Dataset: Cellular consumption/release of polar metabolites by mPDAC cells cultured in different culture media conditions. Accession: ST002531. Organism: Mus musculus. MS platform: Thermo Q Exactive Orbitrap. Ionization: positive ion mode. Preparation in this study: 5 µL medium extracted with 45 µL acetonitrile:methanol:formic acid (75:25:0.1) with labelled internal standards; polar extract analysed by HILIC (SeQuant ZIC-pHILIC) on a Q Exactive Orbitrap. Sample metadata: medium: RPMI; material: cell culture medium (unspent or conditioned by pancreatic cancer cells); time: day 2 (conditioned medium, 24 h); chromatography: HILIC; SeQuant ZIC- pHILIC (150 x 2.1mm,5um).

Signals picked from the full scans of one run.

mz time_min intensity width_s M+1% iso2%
280.166 2.54 4.6e5 11 - -
279.145 2.54 3.9e5 7 - -
266.197 2.54 1.7e5 8 - -
342.203 2.54 1.2e5 17 - -
273.092 2.54 1.1e5 15 - -
423.426 2.54 1.1e5 17 - -
684.547 2.54 1.1e5 10 - -
222.113 2.54 1.1e5 13 - -
186.113 2.54 1.0e5 16 - -
241.105 2.54 7.3e4 6 - -
138.092 2.54 6.9e4 25 - -
156.102 2.54 6.2e4 22 - -
185.129 2.56 2.1e5 58 - -
335.358 2.56 1.8e5 31 - -
204.124 2.56 1.7e5 19 - -
712.578 2.56 1.4e5 26 - -
217.105 2.56 1.2e5 10 - -
210.134 2.56 1.2e5 10 - -
296.136 2.56 1.0e5 11 - -
249.135 2.56 9.0e4 12 - -
244.119 2.56 6.6e4 28 - -
169.134 2.58 2.0e5 30 - -
149.119 2.58 2.0e5 13 - -
158.082 2.58 1.7e5 20 - -
372.348 2.58 1.0e5 31 - -
100.076 2.58 9.2e4 29 - -
276.181 2.58 6.7e4 16 - -
209.154 2.58 5.8e4 55 - -
213.094 2.58 5.2e4 23 - -
172.117 2.61 4.6e5 58 - -
267.146 2.61 2.0e5 17 - -
145.098 2.61 1.3e5 52 - -
225.124 2.61 9.2e4 20 - -
144.048 2.61 7.0e4 13 - -
176.092 2.61 5.5e4 23 - -
193.108 2.61 5.4e4 7 - -
407.431 2.61 5.0e4 14 - -
114.092 2.63 4.8e5 12 - -
170.129 2.63 5.3e4 19 - -
215.140 2.63 5.2e4 19 - -
366.399 2.63 5.2e4 24 - -
147.113 2.63 4.5e4 21 - -
227.176 2.65 3.6e5 17 13 -
234.078 2.65 3.6e5 44 - -
190.128 2.65 3.4e5 17 - -
188.121 2.65 2.7e5 14 - -
127.087 2.65 2.0e5 39 - -
184.109 2.65 6.4e4 34 - -
840.696 2.65 5.1e4 53 - -
188.129 2.67 2.2e5 19 - -
189.124 2.67 7.9e4 21 - -
164.092 2.67 5.8e4 42 - -
232.119 2.67 4.8e4 17 - -
146.082 2.67 4.6e4 39 - -
152.111 2.69 5.7e5 16 - -
113.071 2.69 3.2e5 45 - -
212.087 2.69 7.3e4 23 - -
333.335 2.69 7.2e4 56 - -
160.076 2.69 5.5e4 16 - -
125.071 2.71 3.5e5 39 - -
184.097 2.71 7.0e4 18 - -
139.051 2.71 5.5e4 53 - -
206.139 2.73 1.7e5 22 - -
208.064 2.73 1.2e5 12 - -
137.091 2.73 1.0e5 29 - -
104.067 2.73 5.2e4 39 - -
89.079 2.73 5.1e4 38 - -
172.097 2.75 1.5e5 29 - -
154.045 2.75 9.7e4 52 - -
133.076 2.75 7.1e4 17 - -
162.113 2.75 5.4e4 16 - -
199.108 2.75 4.5e4 31 - -
130.062 2.77 4.6e4 36 - -
180.125 2.79 1.3e5 17 - -
166.108 2.79 1.1e5 56 - -
235.118 2.79 1.1e5 17 - -
252.145 2.79 1.0e5 19 - -
187.108 2.79 5.9e4 25 - -
136.097 2.79 4.4e4 36 - -
148.118 2.85 8.6e4 39 - -
147.081 2.85 6.2e4 39 - -
104.074 2.85 5.8e4 28 - -
309.152 2.85 4.6e4 6 - -
221.101 2.85 4.4e4 15 - -
405.200 2.87 5.6e4 53 - -
168.066 2.87 5.5e4 24 - -
308.131 2.89 5.1e5 16 - -
311.130 2.89 3.1e5 16 - -
177.070 2.89 6.2e4 40 - -
141.079 2.91 4.1e5 15 - -
214.253 2.91 9.2e4 28 - -
413.108 2.91 9.0e4 16 - -
146.111 2.91 7.1e4 19 - -
298.097 2.91 4.7e4 15 - -
150.055 2.93 2.9e5 17 - -
182.082 2.93 2.4e5 17 - -
400.888 2.93 9.2e4 40 - -
208.134 2.93 4.5e4 52 - -
310.132 2.95 1.3e5 17 - -
220.150 2.95 5.3e4 15 - -
294.207 2.97 1.2e5 33 - -
143.155 2.97 1.0e5 47 - -
208.155 2.99 1.8e5 16 - -
173.118 3.03 4.6e4 41 - -
102.128 3.07 5.7e4 53 - -
453.288 3.11 4.5e4 8 - -
438.437 3.13 1.5e5 8 - -
686.574 3.13 1.3e5 6 42 -
472.442 3.13 5.5e4 15 - -
129.066 3.15 8.5e4 43 - -
420.426 3.17 6.5e4 17 - -
520.510 3.25 1.4e5 30 38 -
701.631 3.25 1.1e5 36 - -
168.069 3.31 7.9e4 29 - -
354.286 3.31 4.4e4 33 - -
700.628 3.33 2.1e5 31 - -
159.521 3.33 4.4e4 15 - -
630.619 3.37 6.6e4 29 - -
171.138 3.39 5.8e4 25 - -
238.200 3.41 4.9e4 25 - -
330.203 3.41 4.5e4 42 - -
120.056 3.43 4.7e4 47 - -
302.197 3.45 1.7e5 13 - -
92.062 3.45 1.6e5 8 - -
262.144 3.45 1.6e5 18 - -
304.372 3.45 1.3e5 22 - -
368.426 3.45 8.8e4 22 - -
496.422 3.45 5.3e4 47 - -
402.359 3.47 1.3e5 16 - -
237.124 3.47 1.2e5 11 - -
210.088 3.47 1.0e5 25 - -
342.203 3.47 8.7e4 10 - -
127.087 3.49 5.3e5 10 - -
205.147 3.49 3.4e5 6 - -
180.125 3.49 2.8e5 7 - -
180.160 3.49 2.7e5 183 - -
306.182 3.49 2.7e5 7 - -
332.332 3.49 2.7e5 74 - -
304.301 3.49 2.6e5 46 - -
91.113 3.49 2.3e5 22 - -
276.181 3.49 2.1e5 8 - -
302.148 3.49 2.0e5 7 - -
109.124 3.49 1.9e5 34 - -
165.106 3.49 1.7e5 10 - -
138.095 3.49 1.6e5 5 - -
307.128 3.49 1.5e5 6 - -
372.348 3.49 1.4e5 10 - -
252.145 3.49 1.3e5 7 - -
231.124 3.49 1.3e5 5 - -
216.124 3.49 1.2e5 12 - -
187.145 3.49 1.2e5 10 - -
200.129 3.49 9.7e4 16 - -
167.061 3.49 9.6e4 11 - -
168.077 3.49 9.6e4 8 - -
261.122 3.51 5.7e5 103 23 -
188.129 3.51 4.7e5 6 - -
204.124 3.51 4.3e5 10 - -
413.108 3.51 3.5e5 6 - -
284.332 3.51 3.1e5 54 18 -
638.094 3.51 2.7e5 6 - -
298.098 3.51 2.6e5 8 - -
247.167 3.51 2.4e5 7 - -
210.134 3.51 2.4e5 7 - -
208.064 3.51 2.3e5 7 - -
187.061 3.51 2.2e5 5 - -
335.031 3.51 2.1e5 5 - -
89.071 3.51 2.0e5 7 - -
350.417 3.51 2.0e5 6 - -
206.059 3.51 2.0e5 10 - -
100.076 3.51 2.0e5 8 - -
865.313 3.51 1.9e5 8 - -
132.102 3.51 1.8e5 7 - -
238.181 3.51 1.8e5 18 - -
159.113 3.51 1.7e5 8 - -
125.060 3.51 1.7e5 6 - -
246.171 3.51 1.6e5 10 - -
216.160 3.51 1.6e5 8 - -
274.202 3.51 1.5e5 8 - -
159.582 3.51 1.5e5 10 - -
245.195 3.51 1.5e5 13 - -
294.446 3.51 1.4e5 6 - -
283.123 3.51 1.4e5 8 - -
159.527 3.51 1.4e5 10 - -
169.098 3.51 1.3e5 6 - -
240.171 3.51 1.3e5 16 - -
256.781 3.51 1.3e5 7 - -
250.166 3.51 1.2e5 5 - -
197.555 3.51 1.2e5 6 - -
187.097 3.51 1.2e5 8 - -
234.134 3.51 1.2e5 10 - -
301.952 3.51 1.2e5 8 - -
206.140 3.51 1.1e5 8 - -
173.129 3.51 1.1e5 10 - -
144.157 3.51 9.6e4 6 - -
260.834 3.51 9.1e4 11 - -
168.776 3.51 9.1e4 7 - -
213.114 3.51 9.1e4 14 - -
261.080 3.51 9.1e4 11 - -
102.889 3.51 8.7e4 6 - -
217.155 3.51 8.5e4 12 - -
